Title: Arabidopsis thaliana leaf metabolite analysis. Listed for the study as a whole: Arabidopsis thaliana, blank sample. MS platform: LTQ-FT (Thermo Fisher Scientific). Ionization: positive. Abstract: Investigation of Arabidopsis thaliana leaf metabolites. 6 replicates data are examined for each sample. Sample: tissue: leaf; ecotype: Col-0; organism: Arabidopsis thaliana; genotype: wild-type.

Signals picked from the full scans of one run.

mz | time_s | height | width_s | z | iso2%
609.291 | 2591 | 1.6e4 | 10 | - | -
236.184 | 2592 | 2.9e4 | 15 | - | -
378.039 | 2593 | 1.3e4 | 4 | - | -
249.207 | 2593 | 1.2e4 | 10 | - | -
272.191 | 2595 | 1.0e4 | 5 | - | -
856.541 | 2597 | 1.6e4 | 9 | - | -
310.000 | 2598 | 1.6e4 | 20 | - | -
607.265 | 2598 | 1.2e4 | 13 | - | -
609.264 | 2601 | 1.2e4 | 16 | - | -
271.188 | 2602 | 3.6e4 | 6 | - | -
1101.645 | 2606 | 7.7e3 | 5 | - | -
376.042 | 2607 | 2.1e4 | 6 | - | -
629.405 | 2609 | 1.9e4 | 8 | - | -
379.038 | 2609 | 1.7e4 | 10 | - | -
809.468 | 2612 | 2.9e4 | 13 | 1 | -
1125.630 | 2615 | 1.2e4 | 19 | - | -
310.000 | 2616 | 1.7e4 | 8 | - | -
1253.526 | 2616 | 1.2e4 | 7 | - | -
609.290 | 2617 | 1.4e4 | 12 | - | -
309.992 | 2617 | 8.2e3 | 7 | - | -
1101.643 | 2617 | 9.8e3 | 12 | - | -
311.001 | 2619 | 1.9e4 | 38 | - | -
311.995 | 2620 | 2.6e4 | 26 | - | -
271.188 | 2623 | 1.3e4 | 14 | - | -
376.041 | 2624 | 1.9e4 | 17 | - | -
380.032 | 2625 | 3.4e4 | 40 | - | -
309.993 | 2628 | 8.0e3 | 6 | - | -
1140.655 | 2628 | 1.8e4 | 72 | - | -
810.387 | 2631 | 5.9e3 | 6 | - | -
235.174 | 2631 | 5.6e3 | 8 | - | -
607.265 | 2634 | 9.9e3 | 22 | - | -
1127.690 | 2638 | 1.0e4 | 11 | - | -
858.521 | 2638 | 3.1e4 | 10 | 1 | -
863.476 | 2638 | 3.0e4 | 7 | - | -
1253.529 | 2643 | 1.2e4 | 11 | - | -
1101.643 | 2643 | 9.3e3 | 13 | - | -
309.993 | 2644 | 9.0e3 | 11 | - | -
810.389 | 2645 | 9.4e3 | 14 | - | -
271.188 | 2646 | 2.0e4 | 26 | - | -
953.431 | 2647 | 1.7e4 | 13 | - | -
